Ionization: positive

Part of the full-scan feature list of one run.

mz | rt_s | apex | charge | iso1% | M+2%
394.878 | 20 | 3.8e4 | - | - | -
442.799 | 20 | 3.7e4 | - | - | -
216.014 | 20 | 3.7e4 | - | - | -
358.836 | 20 | 3.3e4 | - | - | -
242.926 | 20 | 3.2e4 | - | - | -
342.862 | 20 | 3.1e4 | - | - | -
462.866 | 20 | 3.1e4 | - | - | -
496.813 | 20 | 3.0e4 | - | - | -
646.764 | 20 | 2.9e4 | - | - | -
251.032 | 20 | 2.1e5 | - | - | -
235.059 | 20 | 1.1e5 | - | - | -
201.935 | 21 | 9.5e4 | 1 | 3 | 17
212.851 | 21 | 4.8e4 | - | - | -
196.878 | 21 | 3.7e4 | - | - | -
239.921 | 21 | 3.6e4 | - | - | -
296.069 | 21 | 2.5e5 | 1 | 6 | 6
280.095 | 21 | 2.7e4 | - | - | -
175.119 | 21 | 9.7e5 | 1 | 6 | -
222.031 | 21 | 2.6e5 | - | - | -
206.056 | 21 | 8.3e4 | - | - | -
156.076 | 21 | 3.8e4 | - | - | -
158.092 | 21 | 3.6e4 | - | - | -
203.053 | 21 | 3.3e4 | - | - | -
110.071 | 21 | 3.0e4 | - | - | -
184.074 | 22 | 1.9e6 | 1 | 4 | -
104.106 | 22 | 8.6e5 | 1 | 4 | -
258.113 | 22 | 4.5e5 | 1 | 7 | -
291.132 | 22 | 5.2e4 | - | - | -
348.933 | 22 | 3.8e4 | - | - | -
162.113 | 22 | 9.4e5 | 1 | 5 | -
130.050 | 22 | 2.9e5 | 1 | 4 | -
148.060 | 22 | 9.4e4 | 1 | 5 | -
489.117 | 22 | 4.7e4 | 1 | 12 | -
84.044 | 22 | 3.4e4 | - | - | -
98.985 | 22 | 2.0e5 | - | - | -
381.082 | 22 | 1.6e5 | 1 | 9 | 6
365.107 | 22 | 1.2e5 | 1 | 9 | -
543.137 | 22 | 8.8e4 | 1 | 15 | 9
118.086 | 22 | 7.1e4 | 1 | 4 | -
132.077 | 23 | 1.8e6 | 1 | 4 | -
287.246 | 23 | 6.1e5 | 1 | 12 | -
465.056 | 23 | 2.7e5 | 1 | 11 | 13
203.150 | 23 | 2.4e5 | - | - | -
449.081 | 23 | 1.0e5 | 1 | 12 | 9
90.053 | 23 | 8.0e4 | 1 | 3 | -
527.164 | 23 | 6.1e4 | 1 | 16 | 3
146.117 | 23 | 4.3e4 | - | - | -
427.099 | 23 | 5.9e5 | 1 | 12 | 8
116.071 | 23 | 8.9e4 | 1 | 5 | -
298.055 | 23 | 4.5e4 | - | - | -
705.192 | 23 | 2.8e4 | 1 | 23 | 12
144.102 | 23 | 6.8e4 | 1 | 8 | -
134.117 | 23 | 3.2e4 | 1 | 9 | -
348.072 | 24 | 3.3e4 | - | - | -
136.061 | 24 | 2.9e4 | - | - | -
160.134 | 24 | 2.8e4 | - | - | -
204.123 | 24 | 6.6e4 | - | - | -
177.957 | 26 | 1.2e5 | - | - | -
136.931 | 26 | 2.7e4 | - | - | -
214.919 | 31 | 1.0e6 | - | - | -
84.960 | 31 | 9.1e5 | - | - | -
298.044 | 31 | 1.0e5 | - | - | -
316.055 | 31 | 4.1e4 | - | - | -
113.035 | 33 | 6.6e4 | - | - | -
219.017 | 33 | 1.5e5 | 1 | 6 | -
174.992 | 33 | 1.4e5 | 1 | 4 | -
201.007 | 33 | 4.3e4 | 1 | 6 | -
237.027 | 33 | 4.0e4 | - | - | -
110.013 | 33 | 3.7e4 | - | - | -
152.001 | 33 | 3.4e4 | 1 | 5 | -
170.012 | 33 | 2.9e4 | 1 | 5 | -
110.975 | 33 | 2.7e4 | - | - | -
169.034 | 34 | 6.1e4 | - | - | -
226.961 | 34 | 3.3e4 | - | - | -
113.963 | 34 | 3.2e4 | 1 | 6 | -
204.123 | 34 | 4.5e4 | - | - | -
261.057 | 34 | 3.3e4 | - | - | -
123.056 | 34 | 9.0e5 | 1 | 4 | -
133.033 | 35 | 1.5e5 | - | - | -
150.059 | 35 | 6.8e4 | 1 | 5 | -
265.023 | 35 | 2.9e4 | 1 | 8 | -
137.048 | 36 | 3.3e6 | - | - | -
138.047 | 36 | 2.9e5 | 1 | 2 | -
220.999 | 36 | 1.3e5 | 1 | 7 | -
119.035 | 36 | 9.0e4 | - | - | -
137.318 | 36 | 7.8e4 | - | - | -
110.034 | 36 | 3.1e4 | - | - | -
159.027 | 36 | 1.8e5 | 1 | 5 | -
236.992 | 41 | 4.1e4 | 1 | 9 | -
136.014 | 41 | 3.5e4 | - | - | -
153.041 | 41 | 6.9e5 | 1 | 4 | -
348.072 | 41 | 1.0e5 | 1 | 10 | 2
202.180 | 46 | 6.0e4 | 1 | 10 | -
261.057 | 50 | 4.2e4 | 1 | 9 | -
152.056 | 50 | 4.7e4 | - | - | -
113.034 | 51 | 2.8e4 | - | - | -
329.028 | 51 | 7.4e4 | - | - | -
267.059 | 51 | 1.7e5 | 1 | 8 | -
136.076 | 52 | 3.4e5 | - | - | -
165.054 | 52 | 2.4e5 | 1 | 8 | -
182.081 | 52 | 2.3e5 | 1 | 7 | 1
123.044 | 52 | 1.3e5 | 1 | 6 | -
147.044 | 52 | 9.3e4 | 1 | 8 | 1
91.054 | 52 | 3.2e4 | 1 | 7 | -
266.033 | 52 | 3.0e4 | - | - | -
119.048 | 52 | 1.2e5 | 1 | 7 | -
95.049 | 52 | 3.4e4 | 1 | 6 | -
132.102 | 60 | 7.2e4 | 1 | 7 | -
216.053 | 60 | 5.9e4 | 1 | 7 | -
86.096 | 61 | 3.5e4 | 1 | 6 | -
214.919 | 61 | 9.7e5 | 1 | 4 | -
84.960 | 61 | 9.3e5 | - | - | -
344.878 | 61 | 1.9e5 | - | - | -
241.981 | 61 | 3.3e4 | - | - | -
385.128 | 62 | 3.3e4 | 1 | 18 | 9
613.158 | 63 | 9.5e4 | 1 | 21 | 10
307.084 | 63 | 5.1e5 | 2 | 20 | -
326.057 | 63 | 1.4e5 | 2 | 22 | -
345.032 | 63 | 4.7e4 | 2 | 25 | -
484.116 | 63 | 4.0e4 | 1 | 15 | 10
291.101 | 68 | 1.0e5 | 1 | 10 | 4
141.958 | 71 | 2.9e4 | - | - | -
348.070 | 78 | 3.9e4 | 1 | 11 | -
110.008 | 81 | 2.8e4 | - | - | -
236.070 | 82 | 2.9e4 | - | - | -
152.056 | 89 | 1.1e5 | 1 | 5 | -
137.047 | 89 | 2.0e6 | 1 | 4 | -
307.045 | 89 | 1.4e5 | 1 | 9 | 6
559.150 | 90 | 1.3e6 | 1 | 15 | 2
291.070 | 90 | 6.4e5 | 1 | 8 | 1
353.041 | 90 | 8.9e4 | 1 | 12 | -
220.999 | 90 | 5.9e4 | - | - | -
559.392 | 90 | 5.6e4 | - | - | -
214.919 | 91 | 9.1e5 | - | - | -
84.960 | 91 | 8.9e5 | - | - | -
298.044 | 91 | 9.4e4 | 1 | 14 | -
241.980 | 91 | 3.3e4 | - | - | -
88.953 | 91 | 2.7e4 | - | - | -
214.090 | 98 | 6.5e4 | - | - | -
143.995 | 104 | 1.2e5 | 1 | 3 | -
275.077 | 106 | 1.0e5 | - | - | -
137.046 | 107 | 1.9e5 | 1 | 5 | -
527.160 | 107 | 5.0e4 | 1 | 20 | 4
291.052 | 107 | 4.8e4 | - | - | -
346.033 | 112 | 3.0e4 | - | - | -
630.085 | 112 | 3.0e4 | 1 | 21 | -
355.039 | 112 | 2.8e4 | - | - | -
464.081 | 113 | 8.0e4 | 1 | 13 | 3
152.056 | 113 | 3.2e4 | - | - | -
120.082 | 114 | 3.0e6 | 1 | 10 | -
103.055 | 114 | 6.1e5 | 1 | 6 | -
166.086 | 114 | 5.4e5 | 1 | 7 | -
95.049 | 114 | 6.3e4 | 1 | 6 | -
118.064 | 114 | 6.1e4 | - | - | -
250.038 | 114 | 5.9e4 | - | - | -
120.336 | 114 | 5.2e4 | - | - | -
369.111 | 114 | 3.7e4 | 1 | 16 | -
149.058 | 114 | 3.5e4 | 1 | 10 | -
102.046 | 114 | 3.0e4 | - | - | -
291.098 | 114 | 2.7e4 | 1 | 14 | 10
320.096 | 116 | 3.2e5 | 1 | 10 | 1
336.071 | 116 | 4.4e4 | 1 | 12 | 6
367.148 | 116 | 4.8e4 | 1 | 17 | -
617.203 | 116 | 4.0e4 | 1 | 23 | -
488.235 | 118 | 9.4e4 | 1 | 18 | -
250.093 | 118 | 5.0e4 | - | - | -
364.875 | 120 | 3.3e4 | 3 | 58 | -
214.919 | 121 | 9.9e5 | 1 | 4 | -
84.960 | 121 | 9.1e5 | - | - | -
232.929 | 121 | 1.1e5 | - | - | -
279.095 | 121 | 5.8e4 | 1 | 14 | -
316.054 | 121 | 3.0e4 | 1 | 7 | -
472.242 | 123 | 3.0e4 | 1 | 19 | -
318.168 | 125 | 2.9e4 | 2 | 33 | -
217.104 | 127 | 1.1e5 | - | - | -
230.141 | 127 | 1.0e5 | 1 | 11 | -
252.074 | 128 | 3.1e4 | - | - | -
384.116 | 128 | 1.9e5 | 1 | 12 | 2
424.195 | 129 | 3.4e4 | 2 | 40 | -
247.128 | 129 | 6.4e4 | 1 | 10 | -
253.124 | 131 | 1.7e6 | 1 | 10 | 3
275.107 | 131 | 2.5e5 | - | - | -
159.071 | 131 | 7.5e4 | - | - | -
559.159 | 131 | 6.4e4 | 1 | 24 | 58
117.048 | 131 | 4.1e4 | - | - | -
253.411 | 131 | 2.9e4 | - | - | -
315.045 | 131 | 3.4e5 | 1 | 10 | 40
408.885 | 131 | 3.9e4 | 3 | 63 | -
417.247 | 133 | 6.2e4 | 1 | 18 | 3
365.213 | 134 | 2.7e4 | 2 | 39 | -
298.097 | 138 | 1.2e5 | 1 | 10 | 4
261.130 | 138 | 9.0e4 | 1 | 10 | -
136.062 | 138 | 3.2e4 | - | - | -
261.133 | 138 | 7.9e4 | - | - | -
485.359 | 140 | 4.8e4 | 1 | 24 | 4
243.184 | 140 | 2.7e4 | - | - | -
188.071 | 140 | 1.4e6 | 1 | 8 | 1
146.060 | 140 | 2.0e5 | 1 | 7 | -
144.081 | 140 | 1.0e5 | 1 | 8 | -
118.065 | 140 | 1.0e5 | 1 | 7 | -
205.097 | 140 | 5.6e4 | 1 | 11 | -
170.060 | 140 | 4.1e4 | 1 | 11 | -
159.092 | 140 | 2.9e4 | - | - | -
734.302 | 142 | 4.8e4 | 1 | 29 | 10
386.629 | 142 | 4.7e4 | 2 | 32 | -
281.113 | 143 | 4.1e4 | 1 | 14 | -
437.261 | 144 | 7.8e4 | 1 | 12 | -
261.143 | 145 | 2.9e4 | - | - | -
305.158 | 146 | 6.3e4 | 1 | 10 | -
143.996 | 147 | 5.9e4 | - | - | -
214.919 | 151 | 1.1e6 | 1 | 4 | -
84.960 | 151 | 9.6e5 | - | - | -
186.924 | 151 | 2.2e5 | - | - | -
344.878 | 151 | 2.1e5 | - | - | -
232.929 | 151 | 1.2e5 | - | - | -
279.094 | 151 | 5.7e4 | - | - | -
398.197 | 151 | 4.7e4 | - | - | -
241.981 | 151 | 3.9e4 | - | - | -
316.054 | 151 | 2.8e4 | - | - | -
510.582 | 152 | 7.1e4 | 3 | 83 | -
349.184 | 153 | 6.1e4 | 1 | 12 | -
291.101 | 155 | 8.2e4 | 1 | 10 | -
709.936 | 156 | 3.0e4 | - | - | -
710.078 | 156 | 2.8e4 | - | - | -
652.804 | 157 | 9.9e4 | 2 | 59 | -
316.212 | 157 | 2.7e5 | 1 | 13 | 2
393.208 | 160 | 4.2e4 | 1 | 13 | -
388.253 | 160 | 2.8e4 | 1 | 18 | -
777.633 | 162 | 3.2e4 | 2 | 148 | -
758.974 | 162 | 5.6e4 | - | - | -
777.884 | 162 | 5.1e4 | 2 | 52 | -
758.773 | 162 | 4.7e4 | - | - | -
759.170 | 162 | 4.4e4 | - | - | -
432.279 | 165 | 3.6e4 | 1 | 16 | 3
437.235 | 165 | 3.5e4 | 1 | 15 | -
599.389 | 166 | 4.5e4 | 1 | 28 | 6
476.305 | 170 | 3.2e4 | 1 | 19 | -
393.200 | 173 | 4.5e4 | 2 | 42 | -
393.452 | 173 | 3.8e4 | - | - | -
300.146 | 175 | 4.1e5 | 1 | 12 | 27
214.919 | 181 | 1.1e6 | 1 | 4 | -
84.960 | 181 | 9.1e5 | - | - | -
186.924 | 181 | 2.1e5 | - | - | -
344.878 | 181 | 1.9e5 | - | - | -
232.929 | 181 | 1.1e5 | - | - | -
362.888 | 181 | 3.5e4 | - | - | -
258.215 | 184 | 4.4e4 | 2 | 34 | -
556.989 | 185 | 2.8e4 | 3 | 80 | -
470.761 | 187 | 2.9e4 | 2 | 54 | -
239.088 | 190 | 3.0e4 | 1 | 11 | -
182.191 | 190 | 7.2e4 | 1 | 11 | -
430.243 | 193 | 4.8e4 | 1 | 18 | -
406.654 | 198 | 4.0e4 | 1 | 10 | -
214.919 | 211 | 1.0e6 | 1 | 4 | -
84.960 | 211 | 8.5e5 | - | - | -
186.924 | 211 | 1.9e5 | - | - | -
344.879 | 211 | 1.8e5 | - | - | -
279.097 | 211 | 5.5e4 | - | - | -
298.044 | 211 | 4.9e4 | - | - | -
241.981 | 211 | 2.8e4 | - | - | -
218.212 | 213 | 8.6e4 | 1 | 11 | -
712.050 | 213 | 2.9e4 | 3 | 130 | -
695.883 | 216 | 5.0e4 | 2 | 74 | -
476.907 | 216 | 2.7e4 | - | - | -
233.080 | 217 | 1.2e5 | 1 | 10 | -
761.913 | 227 | 3.3e4 | - | - | -
761.743 | 227 | 2.7e4 | 3 | 117 | -
914.096 | 227 | 2.7e4 | 1 | 10 | -
214.919 | 241 | 9.6e5 | 1 | 4 | -
84.960 | 241 | 8.6e5 | - | - | -
344.879 | 241 | 1.8e5 | - | - | -
279.096 | 241 | 5.0e4 | 1 | 14 | -
298.044 | 241 | 4.2e4 | - | - | -
246.244 | 256 | 1.8e5 | 1 | 12 | -
435.167 | 257 | 1.9e5 | 1 | 15 | 45
187.127 | 257 | 8.9e4 | 1 | 9 | 4
479.143 | 257 | 3.1e4 | 1 | 18 | 104
261.110 | 259 | 5.4e4 | 1 | 11 | -
261.110 | 264 | 1.4e5 | 1 | 11 | -
246.151 | 265 | 3.6e4 | 1 | 13 | 5
214.919 | 271 | 9.5e5 | 1 | 4 | -
84.960 | 271 | 8.3e5 | - | - | -
186.924 | 271 | 1.9e5 | - | - | -
298.043 | 271 | 3.9e4 | - | - | -
158.154 | 279 | 1.3e5 | 1 | 7 | -
225.195 | 283 | 4.4e4 | - | - | -
130.967 | 283 | 2.8e4 | - | - | -
97.992 | 293 | 4.8e4 | - | - | -
274.276 | 294 | 5.4e5 | 1 | 14 | 1
299.182 | 294 | 3.1e4 | 1 | 15 | -
230.246 | 295 | 6.9e4 | 1 | 14 | -
290.271 | 297 | 1.1e5 | 1 | 15 | 1
125.987 | 298 | 1.9e5 | - | - | -
214.919 | 301 | 8.8e5 | 1 | 4 | -
84.960 | 301 | 7.7e5 | - | - | -
186.924 | 301 | 1.8e5 | - | - | -
344.878 | 301 | 1.6e5 | - | - | -
298.044 | 301 | 3.5e4 | - | - | -
142.976 | 303 | 3.6e4 | - | - | -
158.027 | 303 | 2.7e4 | - | - | -
200.236 | 304 | 3.9e4 | 1 | 13 | -
288.291 | 305 | 5.8e4 | 1 | 16 | -
491.228 | 306 | 3.6e4 | 1 | 23 | 53
215.158 | 306 | 3.4e4 | - | - | -
242.285 | 307 | 2.2e5 | 1 | 13 | -
230.246 | 313 | 3.0e4 | 1 | 15 | -
280.263 | 319 | 3.9e4 | 1 | 17 | -
174.127 | 319 | 3.0e4 | 1 | 15 | -
387.322 | 320 | 5.3e4 | 1 | 21 | 3
459.245 | 327 | 9.5e5 | 1 | 19 | 2
475.221 | 327 | 2.2e5 | 1 | 18 | 7
459.465 | 327 | 4.7e4 | 1 | 6 | -
238.112 | 327 | 4.5e4 | 2 | 22 | -
288.197 | 328 | 5.2e4 | 1 | 17 | 5
413.337 | 329 | 6.8e4 | 1 | 21 | 4
302.305 | 330 | 4.9e4 | 1 | 18 | -
214.919 | 331 | 8.5e5 | 1 | 3 | -
84.960 | 331 | 7.5e5 | - | - | -
474.838 | 331 | 1.9e5 | - | - | -
344.878 | 331 | 1.5e5 | - | - | -
232.929 | 331 | 9.4e4 | - | - | -
279.096 | 331 | 4.3e4 | - | - | -
298.043 | 331 | 2.8e4 | - | - | -
318.300 | 332 | 4.0e4 | 1 | 18 | -
288.200 | 334 | 8.5e4 | 1 | 14 | 5
354.284 | 337 | 1.1e5 | 1 | 15 | 2
359.239 | 337 | 8.8e4 | 1 | 14 | 3
337.105 | 337 | 2.9e5 | 1 | 14 | 2
468.309 | 337 | 1.7e5 | 1 | 18 | 3
104.106 | 337 | 2.9e4 | 1 | 6 | -
253.633 | 337 | 2.8e4 | - | - | -
494.322 | 341 | 5.4e4 | 1 | 22 | -
228.270 | 341 | 3.9e4 | - | - | -
282.281 | 343 | 6.3e5 | 1 | 15 | -
300.291 | 343 | 5.4e4 | 1 | 16 | 3
289.143 | 344 | 5.5e4 | 1 | 13 | -
452.278 | 346 | 1.9e5 | 1 | 17 | 3
266.641 | 348 | 1.3e5 | 2 | 23 | -
494.326 | 348 | 7.9e5 | 1 | 18 | 2
104.107 | 348 | 8.0e4 | 1 | 4 | -
516.305 | 348 | 6.1e4 | 1 | 21 | 4
494.549 | 348 | 3.6e4 | 1 | 5 | -
267.139 | 348 | 2.9e4 | - | - | -
372.312 | 349 | 1.8e5 | 1 | 19 | -
299.220 | 351 | 1.1e5 | 1 | 13 | 2
343.245 | 352 | 3.8e4 | 1 | 16 | 3
302.305 | 352 | 3.8e4 | 1 | 18 | -
478.294 | 353 | 2.7e4 | 1 | 21 | -
502.292 | 354 | 2.7e4 | - | - | -
520.340 | 354 | 1.7e5 | 1 | 21 | 4
279.647 | 354 | 3.8e4 | 2 | 26 | -
544.338 | 355 | 4.3e4 | 1 | 24 | -
482.321 | 358 | 6.6e4 | 1 | 19 | 3
526.291 | 358 | 6.1e4 | 1 | 22 | 6
398.327 | 358 | 6.5e4 | 1 | 21 | 6
568.338 | 359 | 6.8e4 | 1 | 25 | -
478.294 | 360 | 3.8e5 | 1 | 19 | 3
473.197 | 360 | 4.0e4 | 1 | 19 | -
258.623 | 360 | 3.0e4 | 2 | 24 | -
500.272 | 360 | 2.7e4 | 1 | 22 | -
502.292 | 360 | 1.7e5 | 1 | 21 | 5
214.919 | 361 | 9.4e5 | 1 | 4 | -
84.960 | 361 | 7.7e5 | - | - | -
344.878 | 361 | 1.7e5 | - | - | -
232.930 | 361 | 1.0e5 | - | - | -
279.095 | 361 | 4.9e4 | - | - | -
298.044 | 361 | 3.4e4 | - | - | -
542.323 | 361 | 4.2e5 | 1 | 22 | -
566.319 | 361 | 8.9e4 | 1 | 23 | -
520.341 | 361 | 2.6e6 | 1 | 19 | 2
544.341 | 361 | 4.8e5 | 1 | 23 | 3
104.108 | 361 | 1.3e5 | 1 | 4 | -
520.570 | 361 | 1.1e5 | 1 | 18 | -
280.150 | 361 | 8.2e4 | - | - | -
291.646 | 361 | 7.7e4 | 2 | 30 | -
604.292 | 361 | 6.5e4 | 1 | 25 | 5
520.752 | 361 | 3.8e4 | 1 | 13 | -
271.660 | 361 | 2.7e4 | 2 | 43 | -
321.624 | 361 | 2.7e4 | 2 | 38 | -
448.342 | 366 | 3.3e4 | 1 | 27 | 4
424.342 | 367 | 2.3e5 | 1 | 21 | 3
454.293 | 369 | 6.8e4 | 1 | 18 | 2
313.274 | 369 | 5.0e4 | 1 | 19 | -
279.233 | 370 | 3.5e4 | 1 | 18 | -
462.298 | 370 | 7.4e4 | 1 | 20 | 4
104.107 | 370 | 6.3e4 | 1 | 5 | -
580.292 | 370 | 2.9e4 | 1 | 27 | -
496.339 | 370 | 7.2e5 | 1 | 19 | 2
518.322 | 370 | 1.1e5 | 1 | 19 | -
267.648 | 370 | 1.1e5 | 2 | 24 | -
496.567 | 370 | 3.2e4 | 1 | 4 | -
269.210 | 376 | 1.1e5 | 1 | 12 | -
546.354 | 376 | 8.0e4 | 1 | 25 | -
752.513 | 376 | 7.8e4 | 1 | 33 | 8
313.236 | 376 | 4.5e5 | 1 | 13 | 1
357.262 | 377 | 8.6e4 | 1 | 17 | -
335.278 | 377 | 5.5e4 | - | - | -
291.253 | 377 | 4.2e4 | 1 | 16 | -
454.295 | 377 | 1.5e6 | 1 | 18 | 2
708.487 | 377 | 2.0e5 | 1 | 32 | 6
